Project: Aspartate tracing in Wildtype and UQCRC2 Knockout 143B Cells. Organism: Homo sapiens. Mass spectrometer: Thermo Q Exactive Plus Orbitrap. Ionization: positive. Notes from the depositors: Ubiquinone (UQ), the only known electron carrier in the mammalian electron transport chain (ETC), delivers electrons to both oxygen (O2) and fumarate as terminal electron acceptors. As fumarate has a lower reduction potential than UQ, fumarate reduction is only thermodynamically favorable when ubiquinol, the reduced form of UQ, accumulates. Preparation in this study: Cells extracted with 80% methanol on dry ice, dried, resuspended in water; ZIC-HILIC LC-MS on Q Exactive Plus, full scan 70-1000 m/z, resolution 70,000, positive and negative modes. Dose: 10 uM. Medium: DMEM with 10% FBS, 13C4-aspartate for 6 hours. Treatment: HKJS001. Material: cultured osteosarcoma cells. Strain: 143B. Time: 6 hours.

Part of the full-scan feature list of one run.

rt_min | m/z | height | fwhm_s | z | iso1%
2.67 | 177.127 | 3.0e4 | 15 | - | -
2.69 | 206.139 | 1.8e5 | 26 | - | -
2.69 | 242.284 | 1.1e5 | 61 | - | -
2.69 | 184.189 | 6.8e4 | 36 | - | -
2.69 | 168.123 | 5.9e4 | 185 | - | -
2.69 | 260.193 | 4.7e4 | 54 | - | -
2.69 | 444.404 | 3.9e4 | 13 | - | -
2.69 | 214.253 | 3.9e4 | 20 | - | -
2.69 | 222.149 | 3.8e4 | 57 | - | -
2.69 | 470.420 | 3.4e4 | 39 | - | -
2.69 | 286.958 | 3.2e4 | 12 | - | -
2.69 | 217.106 | 3.2e4 | 13 | - | -
2.69 | 126.128 | 2.8e4 | 10 | - | -
2.72 | 716.435 | 4.0e4 | 22 | - | -
2.72 | 117.139 | 3.7e4 | 10 | - | -
2.72 | 327.201 | 3.6e4 | 18 | - | -
2.72 | 304.190 | 3.6e4 | 70 | - | -
2.72 | 129.070 | 3.4e4 | 9 | - | -
2.72 | 156.981 | 3.1e4 | 15 | - | -
2.74 | 452.279 | 3.1e4 | 12 | - | -
2.74 | 201.123 | 2.8e4 | 13 | - | -
2.77 | 136.062 | 2.5e5 | 31 | - | -
2.77 | 509.184 | 8.5e4 | 20 | - | -
2.77 | 192.102 | 3.6e4 | 41 | - | -
2.77 | 213.112 | 3.6e4 | 39 | - | -
2.77 | 76.076 | 3.0e4 | 55 | - | -
2.79 | 188.107 | 6.8e4 | 273 | - | -
2.79 | 183.075 | 4.9e4 | 12 | - | -
2.79 | 99.056 | 4.8e4 | 164 | - | -
2.79 | 209.107 | 4.3e4 | 10 | - | -
2.79 | 257.149 | 4.0e4 | 31 | - | -
2.79 | 760.461 | 4.0e4 | 19 | - | -
2.79 | 251.185 | 3.9e4 | 28 | - | -
2.79 | 187.107 | 3.6e4 | 57 | - | -
2.81 | 245.164 | 5.7e4 | 35 | - | -
2.81 | 287.080 | 4.4e4 | 45 | - | -
2.81 | 231.149 | 4.1e4 | 19 | - | -
2.81 | 118.069 | 3.8e4 | 12 | - | -
2.81 | 128.954 | 3.4e4 | 6 | - | -
2.81 | 127.112 | 3.3e4 | 20 | - | -
2.81 | 199.217 | 3.1e4 | 10 | - | -
2.81 | 181.108 | 3.1e4 | 12 | - | -
2.81 | 543.841 | 2.8e4 | 7 | - | -
2.84 | 304.299 | 5.4e4 | 76 | - | -
2.84 | 126.055 | 4.0e4 | 50 | - | -
2.84 | 117.960 | 3.8e4 | 23 | - | -
2.84 | 176.093 | 3.6e4 | 15 | - | -
2.84 | 141.102 | 3.5e4 | 32 | - | -
2.84 | 528.409 | 3.1e4 | 10 | - | -
2.84 | 199.096 | 2.9e4 | 9 | - | -
2.84 | 290.074 | 2.7e4 | 10 | - | -
2.86 | 210.196 | 4.6e4 | 95 | - | -
2.86 | 198.149 | 4.0e4 | 23 | - | -
2.86 | 296.043 | 3.9e4 | 13 | - | -
2.86 | 440.357 | 3.1e4 | 16 | - | -
2.86 | 233.194 | 2.8e4 | 13 | - | -
2.89 | 137.071 | 5.2e4 | 137 | - | -
2.89 | 295.226 | 3.8e4 | 16 | - | -
2.91 | 759.221 | 5.3e4 | 118 | - | -
2.91 | 166.097 | 4.0e4 | 41 | - | -
2.91 | 499.313 | 3.8e4 | 13 | - | -
2.91 | 137.025 | 3.3e4 | 10 | - | -
2.91 | 264.085 | 3.1e4 | 16 | - | -
2.91 | 220.169 | 3.1e4 | 19 | - | -
2.91 | 220.206 | 3.0e4 | 15 | - | -
2.94 | 182.190 | 1.2e5 | 104 | - | -
2.94 | 804.487 | 3.7e4 | 31 | - | -
2.94 | 221.017 | 3.4e4 | 13 | - | -
2.94 | 147.092 | 2.9e4 | 10 | - | -
2.96 | 192.069 | 8.6e4 | 26 | - | -
2.96 | 105.111 | 6.1e4 | 73 | - | -
2.96 | 115.123 | 4.3e4 | 39 | - | -
2.96 | 811.601 | 2.9e4 | 13 | - | -
2.99 | 103.956 | 1.7e5 | 6 | - | -
2.99 | 382.041 | 1.0e5 | 26 | - | -
2.99 | 212.081 | 4.2e4 | 42 | - | -
2.99 | 191.085 | 3.8e4 | 16 | - | -
2.99 | 543.339 | 3.0e4 | 22 | - | -
3.01 | 174.055 | 1.2e5 | 20 | - | -
3.01 | 150.058 | 4.7e4 | 20 | - | -
3.01 | 90.055 | 4.5e4 | 80 | - | -
3.01 | 134.071 | 3.6e4 | 31 | - | -
3.01 | 114.066 | 3.5e4 | 63 | - | -
3.01 | 444.404 | 3.2e4 | 12 | - | -
3.01 | 134.117 | 3.0e4 | 9 | - | -
3.01 | 178.159 | 2.8e4 | 20 | - | -
3.03 | 218.175 | 1.3e5 | 26 | - | -
3.03 | 544.457 | 7.2e4 | 149 | - | -
3.03 | 521.327 | 3.9e4 | 10 | - | -
3.03 | 235.118 | 3.7e4 | 23 | - | -
3.03 | 199.217 | 3.5e4 | 12 | - | -
3.03 | 141.983 | 3.5e4 | 18 | - | -
3.03 | 95.049 | 3.3e4 | 22 | - | -
3.06 | 848.513 | 3.7e4 | 19 | - | -
3.06 | 212.118 | 3.5e4 | 35 | - | -
3.06 | 210.112 | 3.1e4 | 22 | - | -
3.08 | 144.065 | 1.4e5 | 29 | - | -
3.08 | 98.060 | 3.7e4 | 39 | - | -
3.08 | 227.175 | 3.7e4 | 25 | - | -
3.08 | 156.981 | 3.2e4 | 13 | - | -
3.08 | 99.092 | 3.2e4 | 37 | - | -
3.08 | 193.143 | 3.1e4 | 13 | - | -
3.11 | 213.112 | 3.5e4 | 9 | - | -
3.11 | 200.128 | 3.2e4 | 18 | - | -
3.13 | 235.205 | 3.6e4 | 20 | - | -
3.16 | 127.123 | 1.2e5 | 10 | - | -
3.16 | 170.092 | 8.7e4 | 20 | - | -
3.16 | 147.055 | 5.2e4 | 179 | - | -
3.16 | 612.182 | 3.4e4 | 32 | - | -
3.16 | 436.341 | 3.3e4 | 19 | - | -
3.18 | 246.170 | 2.5e5 | 32 | 1 | 14
3.18 | 263.096 | 1.0e5 | 26 | - | -
3.18 | 161.132 | 4.4e4 | 108 | - | -
3.18 | 132.066 | 4.2e4 | 15 | - | -
3.18 | 271.226 | 3.7e4 | 34 | - | -
3.18 | 122.081 | 3.5e4 | 12 | - | -
3.18 | 97.040 | 3.5e4 | 15 | - | -
3.18 | 117.139 | 3.2e4 | 10 | - | -
3.20 | 158.117 | 6.0e4 | 48 | - | -
3.20 | 195.138 | 3.6e4 | 82 | - | -
3.20 | 125.082 | 2.7e4 | 16 | - | -
3.23 | 110.071 | 6.0e4 | 79 | - | -
3.23 | 125.096 | 4.6e4 | 26 | - | -
3.23 | 193.095 | 3.9e4 | 20 | - | -
3.25 | 148.097 | 7.9e4 | 25 | - | -
3.25 | 171.156 | 5.1e4 | 18 | - | -
3.25 | 364.226 | 3.8e4 | 13 | - | -
3.25 | 135.117 | 3.1e4 | 69 | - | -
3.28 | 213.138 | 2.5e5 | 6 | - | -
3.28 | 103.956 | 2.3e5 | 6 | - | -
3.28 | 209.107 | 1.0e5 | 6 | - | -
3.28 | 355.063 | 5.2e4 | 18 | - | -
3.28 | 248.185 | 4.0e4 | 41 | - | -
3.28 | 202.122 | 3.2e4 | 10 | - | -
3.28 | 393.297 | 3.1e4 | 12 | - | -
3.28 | 126.128 | 2.4e4 | 6 | - | -
3.30 | 98.072 | 3.0e4 | 22 | - | -
3.33 | 206.154 | 3.8e4 | 23 | - | -
3.33 | 184.133 | 3.4e4 | 35 | - | -
3.33 | 214.253 | 2.9e4 | 10 | - | -
3.35 | 157.097 | 3.8e4 | 41 | - | -
3.35 | 104.037 | 3.2e4 | 37 | - | -
3.37 | 109.065 | 5.0e4 | 39 | - | -
3.37 | 210.112 | 3.9e4 | 19 | - | -
3.37 | 242.175 | 3.7e4 | 85 | - | -
3.37 | 76.076 | 3.5e4 | 19 | - | -
3.37 | 213.112 | 3.2e4 | 19 | - | -
3.37 | 199.170 | 3.0e4 | 15 | - | -
3.40 | 188.092 | 2.4e5 | 32 | - | -
3.40 | 89.073 | 4.1e4 | 22 | - | -
3.40 | 102.055 | 3.1e4 | 7 | - | -
3.40 | 201.123 | 3.1e4 | 10 | - | -
3.42 | 456.125 | 5.6e4 | 45 | - | -
3.42 | 176.037 | 5.4e4 | 18 | - | -
3.42 | 185.082 | 3.8e4 | 12 | - | -
3.42 | 234.133 | 3.2e4 | 13 | - | -
3.45 | 191.164 | 8.7e4 | 204 | - | -
3.45 | 88.073 | 7.2e4 | 80 | - | -
3.45 | 147.076 | 5.8e4 | 39 | - | -
3.45 | 140.071 | 3.7e4 | 16 | - | -
3.45 | 82.066 | 3.6e4 | 18 | - | -
3.47 | 244.154 | 4.5e4 | 34 | - | -
3.47 | 206.190 | 3.6e4 | 39 | - | -
3.47 | 223.096 | 3.5e4 | 26 | - | -
3.47 | 173.155 | 3.3e4 | 15 | - | -
3.47 | 151.112 | 3.2e4 | 23 | - | -
3.47 | 93.070 | 3.1e4 | 31 | - | -
3.47 | 290.074 | 2.8e4 | 9 | - | -
3.50 | 476.306 | 4.1e4 | 39 | - | -
3.50 | 163.123 | 3.1e4 | 10 | - | -
3.50 | 733.555 | 2.9e4 | 9 | - | -
3.52 | 178.159 | 2.8e4 | 7 | - | -
3.54 | 87.056 | 5.9e4 | 18 | - | -
3.54 | 186.149 | 3.8e4 | 53 | - | -
3.57 | 108.081 | 5.2e4 | 152 | - | -
3.57 | 171.157 | 5.2e4 | 13 | - | -
3.57 | 176.093 | 3.5e4 | 45 | - | -
3.57 | 206.154 | 3.4e4 | 17 | - | -
3.57 | 484.383 | 2.6e4 | 19 | - | -
3.59 | 263.081 | 1.7e5 | 225 | - | -
3.59 | 134.081 | 1.4e5 | 16 | - | -
3.59 | 444.404 | 4.4e4 | 13 | - | -
3.59 | 295.226 | 3.9e4 | 47 | - | -
3.59 | 231.149 | 3.8e4 | 15 | - | -
3.59 | 206.117 | 3.7e4 | 42 | - | -
3.59 | 198.112 | 3.7e4 | 26 | - | -
3.59 | 543.340 | 3.5e4 | 20 | - | -
3.59 | 143.081 | 3.3e4 | 12 | - | -
3.59 | 139.086 | 3.2e4 | 10 | - | -
3.59 | 214.180 | 3.0e4 | 12 | - | -
3.59 | 164.070 | 2.9e4 | 12 | - | -
3.59 | 98.072 | 2.7e4 | 7 | - | -
3.62 | 106.086 | 1.2e5 | 23 | - | -
3.62 | 180.138 | 5.7e4 | 214 | - | -
3.62 | 177.127 | 3.9e4 | 77 | - | -
3.62 | 565.352 | 3.9e4 | 20 | - | -
3.62 | 123.117 | 3.4e4 | 28 | - | -
3.62 | 237.196 | 3.3e4 | 20 | - | -
3.62 | 121.028 | 3.1e4 | 15 | - | -
3.62 | 286.958 | 3.1e4 | 26 | - | -
3.62 | 201.112 | 2.8e4 | 29 | - | -
3.64 | 192.138 | 8.0e4 | 170 | - | -
3.64 | 171.100 | 7.1e4 | 115 | - | -
3.64 | 129.070 | 3.1e4 | 13 | - | -
3.64 | 97.040 | 3.0e4 | 10 | - | -
3.67 | 170.073 | 7.8e4 | 17 | - | -
3.67 | 364.226 | 3.2e4 | 23 | - | -
3.67 | 810.597 | 2.8e4 | 9 | - | -
3.69 | 170.088 | 8.7e4 | 15 | - | -
3.69 | 219.174 | 2.9e4 | 13 | - | -
3.71 | 171.078 | 6.5e4 | 16 | - | -
3.71 | 75.094 | 3.7e4 | 9 | - | -
3.71 | 173.155 | 3.6e4 | 19 | - | -
3.71 | 137.025 | 2.8e4 | 41 | - | -
3.74 | 121.040 | 2.2e5 | 17 | - | -
3.74 | 106.065 | 4.6e4 | 13 | - | -
3.74 | 274.055 | 4.5e4 | 15 | - | -
3.74 | 122.097 | 4.3e4 | 64 | - | -
3.74 | 141.102 | 3.5e4 | 35 | - | -
3.74 | 227.175 | 2.9e4 | 15 | - | -
3.76 | 124.076 | 2.4e5 | 19 | - | -
3.76 | 203.121 | 1.9e5 | 7 | - | -
3.76 | 256.169 | 1.1e5 | 13 | - | -
3.76 | 200.143 | 1.1e5 | 6 | - | -
3.76 | 352.182 | 1.1e5 | 29 | - | -
3.76 | 245.164 | 1.0e5 | 9 | - | -
3.76 | 137.107 | 9.2e4 | 28 | - | -
3.76 | 191.085 | 9.1e4 | 16 | - | -
3.76 | 196.077 | 9.0e4 | 19 | - | -
3.76 | 230.173 | 7.7e4 | 19 | - | -
3.76 | 225.138 | 6.4e4 | 92 | - | -
3.76 | 147.092 | 5.9e4 | 31 | - | -
3.76 | 105.954 | 5.9e4 | 15 | - | -
3.76 | 167.154 | 5.8e4 | 35 | - | -
3.76 | 115.123 | 5.6e4 | 60 | - | -
3.76 | 327.201 | 5.1e4 | 51 | - | -
3.76 | 202.122 | 5.0e4 | 20 | - | -
3.76 | 384.221 | 4.9e4 | 41 | - | -
3.76 | 231.149 | 4.7e4 | 20 | - | -
3.76 | 470.420 | 4.3e4 | 35 | - | -
3.76 | 848.513 | 3.8e4 | 32 | - | -
3.76 | 173.081 | 3.5e4 | 10 | - | -
3.79 | 228.268 | 7.5e4 | 55 | - | -
3.79 | 335.279 | 5.1e4 | 128 | - | -
3.79 | 151.061 | 4.3e4 | 19 | - | -
3.79 | 198.149 | 3.5e4 | 15 | - | -
3.79 | 251.185 | 3.3e4 | 47 | - | -
3.79 | 140.070 | 2.7e4 | 13 | - | -
3.81 | 126.066 | 4.3e4 | 64 | - | -
3.81 | 166.097 | 4.2e4 | 19 | - | -
3.81 | 332.185 | 3.5e4 | 39 | - | -
3.81 | 174.149 | 3.4e4 | 19 | - | -
3.81 | 179.118 | 3.3e4 | 12 | - | -
3.81 | 185.128 | 2.7e4 | 9 | - | -
3.84 | 297.242 | 1.1e5 | 388 | - | -
3.84 | 73.029 | 5.2e4 | 159 | - | -
3.84 | 209.154 | 4.4e4 | 124 | - | -
3.84 | 109.065 | 3.7e4 | 19 | - | -
3.84 | 104.037 | 3.7e4 | 15 | - | -
3.84 | 200.128 | 3.0e4 | 23 | - | -
3.84 | 82.066 | 2.5e4 | 10 | - | -
3.86 | 150.055 | 2.1e5 | 19 | - | -
3.86 | 230.248 | 7.5e4 | 61 | - | -
3.86 | 213.112 | 3.9e4 | 25 | - | -
3.86 | 760.461 | 3.7e4 | 35 | - | -
3.86 | 672.409 | 3.7e4 | 16 | - | -
3.86 | 396.331 | 3.6e4 | 67 | - | -
3.86 | 261.121 | 3.4e4 | 20 | - | -
3.88 | 168.065 | 1.3e5 | 19 | - | -
3.88 | 229.154 | 7.7e4 | 45 | - | -
3.88 | 270.214 | 5.4e4 | 214 | - | -
3.88 | 122.071 | 2.6e4 | 10 | - | -
3.91 | 124.039 | 2.1e5 | 18 | - | -
3.91 | 268.139 | 4.1e4 | 55 | - | -
3.91 | 249.185 | 3.9e4 | 109 | - | -
3.91 | 223.169 | 3.7e4 | 117 | - | -
3.91 | 134.071 | 3.4e4 | 22 | - | -
3.93 | 134.118 | 4.0e4 | 13 | - | -
3.93 | 255.231 | 3.9e4 | 12 | - | -
3.93 | 616.461 | 3.2e4 | 18 | - | -
3.93 | 173.156 | 3.0e4 | 7 | - | -
3.93 | 185.082 | 3.0e4 | 32 | - | -
3.93 | 182.154 | 3.0e4 | 19 | - | -
3.93 | 89.073 | 2.9e4 | 25 | - | -
3.93 | 172.043 | 2.8e4 | 18 | - | -
3.96 | 204.138 | 5.2e4 | 185 | - | -
3.96 | 186.149 | 4.8e4 | 9 | - | -
3.96 | 212.033 | 4.4e4 | 71 | - | -
3.96 | 787.601 | 3.4e4 | 12 | - | -
3.96 | 141.983 | 3.4e4 | 23 | - | -
3.96 | 164.067 | 3.2e4 | 16 | - | -
3.96 | 700.425 | 2.9e4 | 9 | - | -
3.98 | 201.098 | 5.4e4 | 19 | - | -
3.98 | 165.102 | 3.9e4 | 36 | - | -
3.98 | 178.159 | 3.2e4 | 23 | - | -
4.01 | 206.154 | 3.5e4 | 18 | - | -
4.01 | 129.066 | 3.1e4 | 16 | - | -
4.03 | 161.107 | 5.7e4 | 19 | - | -
4.03 | 393.297 | 5.2e4 | 44 | - | -
4.03 | 285.181 | 2.5e4 | 7 | - | -
4.06 | 120.089 | 5.1e4 | 183 | - | -
4.06 | 123.117 | 3.3e4 | 15 | - | -
4.08 | 105.954 | 1.7e5 | 9 | - | -
4.08 | 105.111 | 6.3e4 | 39 | - | -
4.08 | 128.954 | 6.1e4 | 55 | - | -
4.08 | 479.191 | 4.9e4 | 13 | - | -
4.08 | 126.055 | 4.2e4 | 92 | - | -
4.08 | 543.339 | 3.7e4 | 28 | - | -
4.08 | 99.092 | 3.6e4 | 12 | - | -
4.10 | 611.184 | 4.4e4 | 121 | - | -
4.10 | 708.510 | 4.1e4 | 87 | - | -
4.10 | 199.170 | 3.7e4 | 29 | - | -
4.13 | 151.075 | 4.7e4 | 78 | - | -
4.13 | 95.049 | 3.9e4 | 31 | - | -
4.15 | 212.081 | 5.7e4 | 87 | - | -
4.15 | 186.149 | 4.6e4 | 29 | - | -
4.15 | 210.028 | 3.6e4 | 10 | - | -
4.15 | 179.118 | 3.1e4 | 9 | - | -
4.15 | 216.123 | 3.0e4 | 17 | - | -
4.18 | 244.097 | 4.7e4 | 15 | - | -
4.20 | 335.105 | 7.7e4 | 23 | - | -
4.20 | 179.091 | 6.5e4 | 191 | - | -
4.20 | 171.157 | 5.5e4 | 23 | - | -
4.20 | 488.394 | 5.3e4 | 209 | - | -
4.20 | 286.958 | 4.4e4 | 19 | - | -
4.20 | 203.102 | 4.3e4 | 28 | - | -
4.20 | 198.112 | 3.5e4 | 16 | - | -
4.20 | 185.117 | 3.4e4 | 10 | - | -
4.20 | 235.205 | 3.2e4 | 28 | - | -
4.23 | 186.185 | 8.3e4 | 95 | - | -
4.23 | 197.128 | 3.9e4 | 25 | - | -
4.23 | 214.180 | 3.7e4 | 32 | - | -
4.23 | 126.066 | 3.7e4 | 28 | - | -
4.23 | 76.076 | 3.2e4 | 15 | - | -
4.23 | 200.128 | 2.8e4 | 9 | - | -
4.25 | 178.122 | 2.1e5 | 93 | - | -
4.25 | 230.173 | 5.6e4 | 26 | - | -
4.25 | 267.195 | 4.3e4 | 141 | - | -
4.25 | 212.108 | 3.8e4 | 17 | - | -
4.25 | 198.149 | 3.6e4 | 17 | - | -
4.27 | 125.038 | 4.0e4 | 61 | - | -
4.27 | 122.071 | 3.8e4 | 14 | - | -
4.30 | 74.099 | 5.7e4 | 9 | - | -
4.32 | 277.199 | 9.0e4 | 381 | - | -
4.32 | 251.070 | 5.4e4 | 28 | - | -
4.32 | 234.185 | 5.2e4 | 150 | - | -
4.32 | 115.054 | 4.6e4 | 115 | - | -
4.32 | 470.420 | 3.9e4 | 26 | - | -
4.32 | 214.159 | 3.9e4 | 16 | - | -
4.32 | 201.123 | 3.8e4 | 25 | - | -
4.32 | 274.216 | 3.8e4 | 112 | - | -
4.32 | 760.218 | 3.4e4 | 42 | - | -
4.32 | 283.226 | 3.2e4 | 16 | - | -
4.35 | 112.051 | 5.5e4 | 23 | - | -
4.35 | 202.122 | 4.8e4 | 44 | - | -
4.35 | 260.160 | 4.3e4 | 25 | - | -
4.35 | 176.093 | 4.3e4 | 23 | - | -
4.35 | 239.981 | 4.1e4 | 13 | - | -
4.35 | 332.185 | 3.7e4 | 29 | - | -
4.35 | 716.435 | 3.2e4 | 23 | - | -
4.37 | 200.237 | 4.7e4 | 60 | - | -
4.37 | 164.136 | 3.5e4 | 13 | - | -
4.37 | 223.169 | 3.0e4 | 7 | - | -
4.39 | 203.121 | 1.4e5 | 7 | - | -
4.39 | 365.207 | 1.1e5 | 295 | - | -
4.39 | 198.128 | 9.8e4 | 48 | - | -
4.39 | 191.085 | 8.8e4 | 12 | - | -
4.39 | 137.107 | 8.4e4 | 6 | - | -
4.39 | 183.095 | 7.4e4 | 160 | - | -
4.39 | 186.221 | 4.4e4 | 130 | - | -
4.39 | 206.190 | 4.3e4 | 32 | - | -
4.39 | 173.156 | 4.0e4 | 19 | - | -
4.39 | 260.072 | 4.0e4 | 20 | - | -
4.39 | 121.028 | 3.9e4 | 12 | - | -
4.39 | 440.357 | 3.5e4 | 10 | - | -
4.42 | 295.226 | 4.3e4 | 51 | - | -
4.42 | 135.117 | 3.6e4 | 36 | - | -
4.44 | 74.099 | 1.2e5 | 14 | - | -
4.44 | 98.097 | 6.3e4 | 166 | - | -
4.44 | 220.090 | 4.9e4 | 19 | - | -
4.44 | 332.330 | 4.7e4 | 14 | - | -
4.44 | 166.097 | 4.4e4 | 13 | - | -
4.44 | 227.128 | 4.3e4 | 118 | - | -
4.44 | 115.112 | 3.5e4 | 13 | - | -
4.44 | 109.065 | 3.3e4 | 14 | - | -
4.44 | 672.409 | 3.2e4 | 14 | - | -
4.47 | 324.091 | 1.7e5 | 33 | - | -
4.47 | 142.086 | 1.3e5 | 122 | - | -
4.47 | 369.149 | 7.5e4 | 35 | - | -
4.47 | 612.181 | 5.6e4 | 13 | - | -
4.47 | 257.149 | 5.5e4 | 128 | - | -
4.47 | 308.279 | 5.4e4 | 127 | - | -
4.47 | 228.103 | 5.0e4 | 22 | - | -
4.47 | 280.055 | 4.8e4 | 27 | - | -
4.47 | 656.251 | 4.6e4 | 12 | - | -
4.47 | 192.986 | 4.2e4 | 9 | - | -
4.47 | 161.132 | 4.2e4 | 29 | - | -
4.47 | 458.383 | 3.9e4 | 41 | - | -
4.49 | 220.224 | 7.7e4 | 14 | - | -
4.49 | 475.169 | 7.3e4 | 27 | - | -
